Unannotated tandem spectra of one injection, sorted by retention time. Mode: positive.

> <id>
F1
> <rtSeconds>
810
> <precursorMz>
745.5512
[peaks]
• 147.121 | 9
• 166.093 | 8
• 220.128 | 11
• 320.295 | 8
• 409.176 | 12
• 511.270 | 6
• 521.307 | 16
• 522.302 | 9
• 535.448 | 6
• 633.432 | 19
• 682.353 | 8
• 709.375 | 6
• 715.512 | 5
• 742.527 | 9
• 742.629 | 14
• 742.709 | 5
• 743.556 | 12
• 745.561 | 100
//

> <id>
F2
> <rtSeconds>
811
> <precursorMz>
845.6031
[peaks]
• 279.083 | 12
• 297.104 | 14
• 503.244 | 70
• 504.248 | 17
• 521.252 | 19
• 565.245 | 66
• 566.247 | 28
• 733.491 | 12
• 734.493 | 9
• 777.548 | 19
• 783.585 | 10
• 784.586 | 9
• 785.580 | 12
• 786.598 | 11
• 842.649 | 27
• 843.542 | 62
• 843.613 | 28
• 845.612 | 100
//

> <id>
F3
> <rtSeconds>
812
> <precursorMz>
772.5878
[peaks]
• 95.084 | 10
• 223.096 | 9
• 239.237 | 12
• 247.062 | 10
• 249.075 | 12
• 265.072 | 22
• 313.273 | 22
• 314.278 | 13
• 337.273 | 19
• 338.280 | 12
• 497.309 | 100
• 498.318 | 10
• 521.309 | 27
• 575.500 | 17
• 576.508 | 13
• 663.408 | 9
• 768.607 | 12
• 770.646 | 12
//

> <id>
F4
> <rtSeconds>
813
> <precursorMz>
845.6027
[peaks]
• 279.084 | 8
• 362.162 | 7
• 503.246 | 25
• 504.244 | 16
• 521.260 | 8
• 565.246 | 30
• 566.246 | 10
• 673.463 | 10
• 733.482 | 16
• 734.493 | 11
• 777.551 | 8
• 778.553 | 7
• 783.591 | 7
• 785.590 | 13
• 842.646 | 12
• 843.550 | 18
• 843.655 | 18
• 845.612 | 100
//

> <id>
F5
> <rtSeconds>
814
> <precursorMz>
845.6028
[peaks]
• 235.095 | 6
• 279.088 | 12
• 280.087 | 5
• 297.099 | 7
• 503.247 | 10
• 504.242 | 3
• 565.243 | 11
• 566.247 | 4
• 673.466 | 5
• 733.482 | 6
• 734.492 | 5
• 777.548 | 7
• 785.589 | 9
• 786.596 | 7
• 842.644 | 17
• 843.547 | 6
• 843.650 | 9
• 845.612 | 100
//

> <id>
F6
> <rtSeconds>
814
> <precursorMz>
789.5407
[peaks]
• 279.086 | 10
• 348.176 | 5
• 417.306 | 3
• 505.277 | 5
• 548.390 | 6
• 565.294 | 4
• 566.284 | 4
• 577.380 | 3
• 674.460 | 5
• 677.424 | 11
• 678.453 | 8
• 679.457 | 6
• 729.523 | 3
• 785.559 | 3
• 786.041 | 5
• 786.583 | 12
• 787.590 | 8
• 789.547 | 100
//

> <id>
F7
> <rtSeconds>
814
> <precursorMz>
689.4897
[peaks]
• 353.121 | 4
• 447.246 | 4
• 465.246 | 6
• 466.265 | 11
• 503.305 | 3
• 577.373 | 37
• 578.372 | 9
• 579.394 | 3
• 580.392 | 5
• 685.548 | 6
• 686.443 | 3
• 687.514 | 18
• 687.587 | 3
• 689.496 | 100
//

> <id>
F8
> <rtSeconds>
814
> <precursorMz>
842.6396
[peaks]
• 207.101 | 38
• 235.098 | 42
• 279.087 | 100
• 280.093 | 23
• 297.099 | 44
• 503.246 | 39
• 504.248 | 24
• 561.342 | 22
• 565.243 | 64
• 566.243 | 38
• 673.464 | 44
• 730.523 | 21
• 733.482 | 63
• 777.546 | 31
• 778.552 | 21
• 785.590 | 56
• 786.593 | 30
• 842.648 | 100
//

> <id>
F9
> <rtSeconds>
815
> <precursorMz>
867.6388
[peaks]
• 241.097 | 32
• 288.161 | 40
• 305.105 | 32
• 334.160 | 59
• 362.158 | 94
• 363.172 | 37
• 487.354 | 38
• 519.370 | 43
• 533.241 | 31
• 593.271 | 63
• 678.487 | 49
• 758.478 | 38
• 810.569 | 63
• 811.582 | 31
• 812.602 | 84
• 865.539 | 43
• 865.632 | 93
• 867.634 | 100
//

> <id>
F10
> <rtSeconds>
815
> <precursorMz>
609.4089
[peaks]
• 311.301 | 6
• 606.380 | 6
• 606.426 | 10
• 606.607 | 8
• 607.295 | 5
• 607.592 | 6
• 609.415 | 100
//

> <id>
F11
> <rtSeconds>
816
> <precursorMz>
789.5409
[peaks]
• 235.097 | 6
• 279.084 | 13
• 280.090 | 4
• 348.178 | 4
• 505.276 | 5
• 547.296 | 3
• 548.390 | 3
• 565.292 | 6
• 566.325 | 3
• 617.398 | 4
• 674.457 | 5
• 677.420 | 20
• 678.425 | 7
• 729.533 | 7
• 786.037 | 3
• 786.581 | 20
• 787.584 | 22
• 789.546 | 100
//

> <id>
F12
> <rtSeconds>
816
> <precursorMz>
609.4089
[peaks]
• 235.179 | 7
• 273.045 | 7
• 441.224 | 13
• 606.406 | 6
• 607.264 | 9
• 607.421 | 13
• 609.412 | 100
//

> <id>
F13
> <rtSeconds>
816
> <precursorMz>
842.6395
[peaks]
• 189.090 | 13
• 207.103 | 31
• 235.095 | 42
• 251.095 | 18
• 279.085 | 100
• 280.088 | 22
• 297.095 | 52
• 503.242 | 19
• 504.246 | 24
• 565.238 | 25
• 673.465 | 30
• 674.459 | 22
• 731.520 | 16
• 733.484 | 28
• 734.494 | 24
• 785.585 | 77
• 786.591 | 30
• 842.645 | 73
//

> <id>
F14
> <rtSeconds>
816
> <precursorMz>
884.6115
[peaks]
• 146.119 | 7
• 284.166 | 6
• 302.177 | 6
• 328.153 | 6
• 343.156 | 6
• 374.157 | 16
• 389.157 | 6
• 607.274 | 6
• 608.292 | 6
• 609.281 | 7
• 658.323 | 8
• 712.475 | 6
• 777.548 | 8
• 824.596 | 6
• 825.592 | 10
• 881.612 | 6
• 882.594 | 17
• 884.618 | 100
//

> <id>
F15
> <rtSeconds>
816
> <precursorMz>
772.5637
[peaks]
• 151.073 | 12
• 207.133 | 18
• 235.096 | 13
• 238.066 | 14
• 266.142 | 12
• 267.081 | 12
• 279.152 | 13
• 322.213 | 13
• 391.282 | 100
• 392.282 | 20
• 497.310 | 23
• 519.362 | 29
• 554.396 | 14
• 660.433 | 13
• 716.496 | 13
• 768.584 | 13
• 770.013 | 12
• 772.568 | 80
//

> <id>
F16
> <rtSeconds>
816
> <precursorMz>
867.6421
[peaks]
• 280.116 | 31
• 360.147 | 43
• 362.156 | 50
• 363.164 | 29
• 519.364 | 46
• 587.232 | 28
• 588.220 | 42
• 592.262 | 48
• 593.270 | 41
• 701.460 | 28
• 760.483 | 34
• 810.583 | 45
• 812.601 | 61
• 865.104 | 38
• 865.509 | 29
• 865.535 | 33
• 865.637 | 38
• 867.633 | 100
//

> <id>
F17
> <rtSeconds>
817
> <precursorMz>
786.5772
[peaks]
• 207.101 | 25
• 233.078 | 10
• 235.096 | 37
• 251.091 | 11
• 261.075 | 10
• 279.086 | 100
• 280.088 | 13
• 297.097 | 25
• 505.278 | 14
• 565.298 | 10
• 617.399 | 32
• 674.459 | 23
• 677.422 | 66
• 678.428 | 14
• 729.526 | 52
• 730.531 | 23
• 784.570 | 18
• 786.584 | 90
//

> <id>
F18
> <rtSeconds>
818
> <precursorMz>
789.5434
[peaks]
• 207.102 | 6
• 233.082 | 3
• 235.098 | 5
• 251.091 | 3
• 261.077 | 4
• 279.088 | 27
• 280.090 | 4
• 297.097 | 8
• 505.279 | 4
• 617.404 | 13
• 618.406 | 5
• 677.424 | 13
• 678.427 | 5
• 729.528 | 14
• 730.532 | 7
• 786.586 | 10
• 787.592 | 8
• 789.551 | 100
//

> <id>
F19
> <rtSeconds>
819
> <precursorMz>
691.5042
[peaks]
• 169.052 | 3
• 404.227 | 2
• 447.229 | 2
• 449.250 | 3
• 465.246 | 5
• 466.249 | 3
• 467.260 | 7
• 468.262 | 4
• 469.262 | 3
• 577.369 | 11
• 578.371 | 8
• 579.388 | 16
• 580.385 | 8
• 581.384 | 3
• 687.480 | 3
• 688.380 | 2
• 689.497 | 31
• 691.513 | 100
//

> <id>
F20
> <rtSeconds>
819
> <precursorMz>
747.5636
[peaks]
• 100.112 | 17
• 123.065 | 18
• 409.354 | 17
• 459.293 | 15
• 466.359 | 17
• 521.310 | 25
• 522.307 | 18
• 524.336 | 36
• 595.457 | 26
• 633.428 | 25
• 634.434 | 29
• 635.456 | 32
• 709.381 | 14
• 710.387 | 21
• 720.807 | 20
• 744.636 | 16
• 745.034 | 16
• 745.563 | 100
//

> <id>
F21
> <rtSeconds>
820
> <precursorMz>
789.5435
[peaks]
• 207.101 | 4
• 217.085 | 2
• 235.096 | 4
• 251.092 | 3
• 261.076 | 3
• 279.087 | 23
• 280.089 | 3
• 297.098 | 8
• 505.279 | 4
• 617.403 | 10
• 618.405 | 3
• 677.424 | 7
• 678.427 | 3
• 729.527 | 14
• 730.529 | 5
• 786.585 | 7
• 787.585 | 5
• 789.549 | 100
//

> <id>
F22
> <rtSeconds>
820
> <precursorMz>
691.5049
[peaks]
• 309.223 | 2
• 421.304 | 1
• 465.249 | 2
• 466.245 | 2
• 467.269 | 5
• 468.263 | 2
• 505.308 | 2
• 577.368 | 7
• 578.375 | 3
• 579.386 | 17
• 580.386 | 11
• 581.391 | 2
• 635.442 | 1
• 687.923 | 1
• 688.543 | 1
• 689.384 | 3
• 689.498 | 20
• 691.511 | 100
//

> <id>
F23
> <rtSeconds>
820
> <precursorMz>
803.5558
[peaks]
• 146.111 | 5
• 206.074 | 7
• 301.142 | 6
• 343.191 | 4
• 359.746 | 6
• 452.270 | 4
• 475.335 | 5
• 497.308 | 21
• 498.309 | 6
• 547.331 | 15
• 548.313 | 5
• 568.271 | 4
• 799.545 | 5
• 800.537 | 6
• 800.618 | 6
• 801.565 | 9
• 801.625 | 5
• 803.562 | 100
//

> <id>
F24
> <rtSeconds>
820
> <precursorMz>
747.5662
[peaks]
• 161.132 | 6
• 322.125 | 7
• 409.188 | 7
• 468.426 | 4
• 469.310 | 6
• 523.324 | 4
• 620.279 | 4
• 633.442 | 9
• 635.448 | 25
• 636.454 | 5
• 709.373 | 10
• 710.384 | 5
• 744.557 | 7
• 744.610 | 7
• 744.671 | 6
• 745.492 | 10
• 745.559 | 18
• 747.571 | 100
//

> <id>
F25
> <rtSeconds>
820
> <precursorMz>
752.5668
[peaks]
• 278.141 | 8
• 287.107 | 9
• 301.152 | 8
• 301.292 | 8
• 335.178 | 8
• 431.249 | 8
• 469.314 | 17
• 495.294 | 8
• 533.321 | 8
• 544.366 | 8
• 709.381 | 12
• 710.384 | 16
• 748.569 | 25
• 749.508 | 11
• 749.585 | 8
• 750.595 | 11
• 750.614 | 15
• 752.572 | 100
//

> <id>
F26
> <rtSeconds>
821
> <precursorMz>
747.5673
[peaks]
• 427.272 | 6
• 469.310 | 14
• 505.316 | 6
• 523.328 | 10
• 524.320 | 7
• 633.431 | 10
• 634.435 | 7
• 635.447 | 31
• 636.446 | 13
• 637.448 | 6
• 709.380 | 12
• 710.388 | 6
• 711.374 | 9
• 743.521 | 5
• 744.565 | 5
• 744.648 | 8
• 745.553 | 24
• 747.574 | 100
//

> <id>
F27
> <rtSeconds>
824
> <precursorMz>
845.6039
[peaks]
• 207.101 | 7
• 233.081 | 3
• 235.097 | 4
• 261.078 | 6
• 279.087 | 34
• 280.090 | 4
• 297.099 | 20
• 298.100 | 3
• 561.337 | 4
• 673.466 | 13
• 733.487 | 6
• 734.491 | 6
• 785.589 | 17
• 786.594 | 8
• 787.591 | 4
• 842.648 | 11
• 843.648 | 7
• 845.614 | 100
//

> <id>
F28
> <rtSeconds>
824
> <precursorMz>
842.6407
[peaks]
• 189.090 | 18
• 207.101 | 39
• 233.078 | 21
• 235.095 | 17
• 251.092 | 23
• 261.078 | 15
• 279.088 | 100
• 280.089 | 34
• 297.099 | 56
• 561.336 | 22
• 673.466 | 35
• 733.483 | 52
• 734.497 | 15
• 785.591 | 60
• 786.594 | 32
• 839.623 | 17
• 840.628 | 26
• 842.649 | 81
//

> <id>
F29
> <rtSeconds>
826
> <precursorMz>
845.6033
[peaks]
• 207.101 | 6
• 217.089 | 3
• 235.098 | 5
• 261.076 | 3
• 279.087 | 23
• 280.091 | 4
• 297.099 | 7
• 305.170 | 3
• 561.341 | 4
• 673.468 | 7
• 674.468 | 5
• 733.484 | 7
• 734.492 | 4
• 785.590 | 13
• 786.589 | 5
• 842.655 | 7
• 843.649 | 5
• 845.614 | 100
//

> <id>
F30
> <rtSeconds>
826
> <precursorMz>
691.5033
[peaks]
• 353.122 | 9
• 391.172 | 3
• 403.240 | 3
• 422.262 | 4
• 448.238 | 4
• 465.245 | 16
• 466.252 | 7
• 467.251 | 4
• 525.295 | 3
• 577.369 | 32
• 578.380 | 28
• 579.388 | 13
• 580.394 | 8
• 635.442 | 5
• 687.538 | 3
• 689.500 | 100
• 689.691 | 5
• 691.512 | 88
//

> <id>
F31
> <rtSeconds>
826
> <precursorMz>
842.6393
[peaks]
• 187.075 | 15
• 207.102 | 23
• 235.095 | 16
• 251.090 | 14
• 261.077 | 14
• 279.087 | 100
• 297.098 | 47
• 298.101 | 17
• 561.344 | 25
• 651.484 | 16
• 673.464 | 46
• 674.477 | 18
• 730.533 | 14
• 733.489 | 19
• 785.590 | 46
• 786.593 | 30
• 840.624 | 21
• 842.650 | 74
//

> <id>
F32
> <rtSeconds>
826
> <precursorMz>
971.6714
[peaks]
• 108.081 | 9
• 146.119 | 28
• 147.117 | 13
• 354.167 | 10
• 400.189 | 11
• 400.243 | 9
• 418.188 | 23
• 517.493 | 9
• 543.264 | 8
• 604.406 | 11
• 639.403 | 9
• 798.512 | 9
• 908.653 | 8
• 910.641 | 8
• 911.661 | 14
• 912.676 | 8
• 969.566 | 10
• 971.673 | 100
//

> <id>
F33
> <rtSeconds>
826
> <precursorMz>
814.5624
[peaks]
• 146.119 | 12
• 279.085 | 6
• 297.098 | 4
• 534.258 | 6
• 535.272 | 21
• 535.345 | 4
• 536.277 | 9
• 537.269 | 4
• 538.274 | 4
• 799.537 | 7
• 811.545 | 9
• 811.599 | 8
• 811.667 | 8
• 812.103 | 10
• 812.551 | 9
• 812.631 | 13
• 814.574 | 100
//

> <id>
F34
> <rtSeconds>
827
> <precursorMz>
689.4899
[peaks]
• 353.123 | 6
• 421.254 | 4
• 447.239 | 3
• 465.243 | 26
• 466.252 | 5
• 467.249 | 3
• 522.314 | 3
• 533.377 | 3
• 576.908 | 3
• 577.369 | 34
• 578.373 | 26
• 578.906 | 3
• 579.380 | 6
• 580.382 | 3
• 633.438 | 3
• 686.669 | 3
• 687.456 | 3
• 689.495 | 100
//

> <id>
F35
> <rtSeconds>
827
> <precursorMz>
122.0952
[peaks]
• 103.957 | 13
• 105.955 | 6
• 106.066 | 10
• 107.073 | 21
• 122.096 | 100
//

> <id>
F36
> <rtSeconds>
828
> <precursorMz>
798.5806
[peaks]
• 156.108 | 6
• 249.076 | 7
• 272.182 | 7
• 279.079 | 8
• 313.091 | 5
• 335.229 | 8
• 426.251 | 7
• 445.226 | 8
• 525.334 | 6
• 526.333 | 8
• 537.271 | 6
• 686.458 | 19
• 687.464 | 9
• 795.597 | 7
• 795.674 | 8
• 796.552 | 6
• 796.597 | 22
• 798.585 | 100
//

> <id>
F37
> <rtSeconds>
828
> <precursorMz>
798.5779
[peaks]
• 223.095 | 4
• 246.215 | 4
• 249.078 | 6
• 279.088 | 6
• 317.204 | 7
• 359.258 | 4
• 402.786 | 4
• 417.236 | 4
• 503.304 | 4
• 525.333 | 3
• 529.360 | 4
• 530.413 | 4
• 574.329 | 11
• 686.456 | 20
• 687.467 | 8
• 795.589 | 25
• 796.586 | 13
• 798.580 | 100
//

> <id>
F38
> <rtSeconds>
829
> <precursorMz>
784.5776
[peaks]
• 187.075 | 8
• 205.086 | 13
• 207.104 | 9
• 215.069 | 8
• 233.079 | 38
• 234.082 | 6
• 251.088 | 20
• 261.076 | 23
• 279.085 | 100
• 280.086 | 8
• 297.096 | 53
• 505.270 | 8
• 617.394 | 21
• 672.443 | 8
• 677.416 | 22
• 707.536 | 8
• 729.518 | 28
• 730.520 | 9
//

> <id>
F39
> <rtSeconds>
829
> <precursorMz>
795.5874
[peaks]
• 197.119 | 16
• 205.079 | 21
• 251.089 | 24
• 258.147 | 18
• 261.081 | 22
• 279.084 | 19
• 280.090 | 22
• 281.087 | 18
• 556.322 | 19
• 574.327 | 25
• 575.336 | 16
• 686.461 | 65
• 687.455 | 32
• 791.556 | 100
• 792.561 | 53
• 793.524 | 35
• 793.723 | 18
• 795.593 | 65
//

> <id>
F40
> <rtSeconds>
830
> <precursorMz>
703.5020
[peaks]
• 233.080 | 6
• 261.068 | 4
• 279.081 | 5
• 279.196 | 5
• 297.098 | 11
• 353.162 | 7
• 461.252 | 6
• 465.252 | 6
• 479.269 | 13
• 480.261 | 8
• 591.381 | 34
• 592.395 | 9
• 593.389 | 10
• 701.467 | 5
• 701.537 | 9
• 703.508 | 100
//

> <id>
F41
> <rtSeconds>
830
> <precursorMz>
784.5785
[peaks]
• 187.073 | 9
• 205.082 | 13
• 215.068 | 9
• 233.078 | 14
• 251.091 | 13
• 252.098 | 7
• 261.073 | 17
• 279.085 | 100
• 293.174 | 5
• 297.095 | 35
• 298.098 | 11
• 353.155 | 6
• 617.400 | 12
• 677.419 | 12
• 707.539 | 8
• 729.519 | 8
• 782.564 | 6
• 784.589 | 13
//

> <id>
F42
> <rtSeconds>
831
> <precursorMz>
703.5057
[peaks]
• 322.154 | 1
• 367.137 | 2
• 461.252 | 2
• 462.256 | 2
• 479.262 | 10
• 480.266 | 2
• 481.269 | 1
• 535.324 | 1
• 536.353 | 1
• 591.387 | 33
• 592.390 | 9
• 593.391 | 2
• 594.399 | 1
• 645.507 | 1
• 647.454 | 1
• 700.547 | 2
• 701.533 | 1
• 703.512 | 100
//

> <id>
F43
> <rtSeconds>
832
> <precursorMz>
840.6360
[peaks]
• 146.113 | 10
• 233.081 | 29
• 251.091 | 12
• 262.074 | 9
• 279.087 | 100
• 297.098 | 44
• 446.090 | 10
• 484.139 | 9
• 614.276 | 9
• 651.490 | 11
• 673.468 | 30
• 674.457 | 9
• 726.395 | 14
• 733.483 | 41
• 785.585 | 41
• 836.568 | 12
• 837.591 | 15
• 838.517 | 29
//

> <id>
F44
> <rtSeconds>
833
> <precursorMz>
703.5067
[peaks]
• 349.125 | 1
• 367.138 | 1
• 461.251 | 2
• 479.262 | 13
• 480.265 | 2
• 535.324 | 1
• 591.388 | 28
• 592.391 | 11
• 593.396 | 2
• 594.396 | 1
• 647.452 | 1
• 648.452 | 1
• 703.513 | 100
//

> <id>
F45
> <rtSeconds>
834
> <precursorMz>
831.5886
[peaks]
• 136.114 | 9
• 146.116 | 28
• 147.121 | 10
• 150.094 | 12
• 150.128 | 10
• 151.134 | 8
• 152.077 | 8
• 233.083 | 8
• 255.067 | 8
• 589.327 | 8
• 607.341 | 6
• 719.473 | 11
• 721.503 | 6
• 827.561 | 8
• 827.650 | 10
• 828.689 | 12
• 829.633 | 10
• 831.595 | 100
//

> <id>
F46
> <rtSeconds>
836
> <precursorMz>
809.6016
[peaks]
• 128.109 | 15
• 130.157 | 15
• 146.117 | 10
• 197.076 | 9
• 209.082 | 9
• 263.089 | 10
• 360.208 | 9
• 439.266 | 8
• 440.257 | 10
• 527.365 | 9
• 534.263 | 27
• 535.268 | 100
• 536.272 | 28
• 552.396 | 8
• 703.507 | 16
• 805.489 | 9
• 806.579 | 10
• 809.611 | 74
//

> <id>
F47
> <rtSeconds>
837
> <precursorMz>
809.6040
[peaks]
• 128.106 | 11
• 130.156 | 13
• 146.115 | 16
• 181.053 | 9
• 235.057 | 8
• 253.069 | 8
• 527.367 | 7
• 528.353 | 8
• 534.264 | 26
• 535.270 | 74
• 536.273 | 35
• 537.276 | 4
• 551.449 | 5
• 703.513 | 10
• 705.524 | 5
• 806.545 | 6
• 807.634 | 6
• 809.613 | 100
//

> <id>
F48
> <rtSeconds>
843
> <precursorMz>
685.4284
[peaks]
• 207.063 | 2
• 403.762 | 3
• 409.264 | 2
• 529.275 | 3
• 537.385 | 2
• 664.457 | 2
• 665.455 | 1
• 681.413 | 3
• 682.611 | 2
• 683.365 | 2
• 683.547 | 1
• 685.435 | 100
//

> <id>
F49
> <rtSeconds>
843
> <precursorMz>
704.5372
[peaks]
• 190.121 | 18
• 191.124 | 12
• 245.117 | 12
• 246.119 | 12
• 276.158 | 8
• 286.144 | 29
• 304.155 | 16
• 305.153 | 12
• 322.165 | 36
• 323.169 | 7
• 350.157 | 17
• 434.291 | 15
• 462.283 | 15
• 591.383 | 9
• 592.383 | 8
• 701.533 | 10
• 702.538 | 10
• 704.544 | 100
//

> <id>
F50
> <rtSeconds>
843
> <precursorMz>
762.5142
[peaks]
• 102.127 | 12
• 439.200 | 10
• 440.201 | 7
• 495.264 | 35
• 496.267 | 22
• 496.335 | 7
• 497.336 | 6
• 551.326 | 39
• 552.336 | 12
• 607.385 | 13
• 608.388 | 7
• 663.453 | 100
• 664.457 | 32
• 665.464 | 7
• 666.455 | 8
• 725.365 | 6
• 726.381 | 6
• 759.593 | 7
//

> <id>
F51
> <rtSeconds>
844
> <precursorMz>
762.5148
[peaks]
• 102.127 | 12
• 439.208 | 20
• 440.206 | 7
• 481.445 | 5
• 495.267 | 58
• 496.268 | 19
• 497.273 | 15
• 551.329 | 39
• 552.334 | 20
• 607.389 | 14
• 608.394 | 8
• 663.456 | 100
• 664.461 | 58
• 665.461 | 10
• 666.469 | 6
• 725.375 | 16
• 759.559 | 5
• 762.524 | 9
//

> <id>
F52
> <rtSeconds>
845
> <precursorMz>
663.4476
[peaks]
• 327.080 | 4
• 328.090 | 2
• 363.166 | 3
• 383.140 | 25
• 384.146 | 5
• 439.203 | 61
• 440.207 | 30
• 441.210 | 5
• 495.267 | 100
• 496.268 | 40
• 497.272 | 5
• 498.273 | 2
• 551.327 | 21
• 552.330 | 11
• 554.338 | 2
• 607.391 | 22
• 608.396 | 6
• 663.455 | 79
//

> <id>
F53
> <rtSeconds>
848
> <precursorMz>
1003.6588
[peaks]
• 218.115 | 7
• 331.118 | 7
• 341.171 | 11
• 345.187 | 7
• 377.120 | 18
• 379.115 | 6
• 395.138 | 5
• 396.134 | 8
• 583.238 | 8
• 838.463 | 12
• 940.680 | 8
• 941.673 | 10
• 943.660 | 15
• 944.630 | 5
• 947.604 | 8
• 1000.700 | 38
• 1001.700 | 47
• 1003.667 | 100
//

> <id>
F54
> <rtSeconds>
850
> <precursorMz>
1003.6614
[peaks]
• 157.128 | 7
• 331.118 | 12
• 339.274 | 12
• 342.169 | 7
• 349.131 | 9
• 377.118 | 14
• 395.146 | 9
• 447.793 | 7
• 452.197 | 8
• 685.411 | 10
• 833.528 | 10
• 888.692 | 7
• 943.636 | 9
• 944.661 | 7
• 999.780 | 10
• 1000.699 | 35
• 1001.711 | 36
• 1003.662 | 100
//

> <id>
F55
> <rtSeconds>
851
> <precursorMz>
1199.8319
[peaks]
• 226.952 | 2
• 535.253 | 3
• 536.263 | 4
• 537.394 | 100
• 538.398 | 41
• 538.473 | 3
• 539.395 | 5
• 541.315 | 2
• 607.389 | 4
• 664.451 | 3
• 665.475 | 5
• 680.483 | 3
• 685.434 | 17
• 686.436 | 20
• 688.447 | 3
• 863.477 | 4
• 1197.866 | 4
• 1199.842 | 8
//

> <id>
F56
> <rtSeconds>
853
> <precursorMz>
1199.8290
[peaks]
• 196.119 | 3
• 478.204 | 3
• 537.395 | 100
• 538.398 | 29
• 539.396 | 12
• 541.407 | 2
• 663.454 | 5
• 680.483 | 5
• 685.435 | 17
• 686.433 | 6
• 687.435 | 7
• 1199.844 | 4
//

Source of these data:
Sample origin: Cyanobacteria
Instrument: maXis
Preparation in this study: Crude extracts of field-collected cyanobacteria analysed by LC-MS/MS on a Bruker maXis instrument.
Study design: A crude extract library of field-collected marine cyanobacteria from Panama and the Red Sea, profiled by LC-MS/MS for natural product discovery. Each run is a different field collection, with no designed comparison between groups.
Sample: method: maXis LC-MS/MS; material: field-collected marine cyanobacteria crude extract
Data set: Marine Cyanobacteria of Panamanian and Red Sea Origin
Tags: cyanobacteria
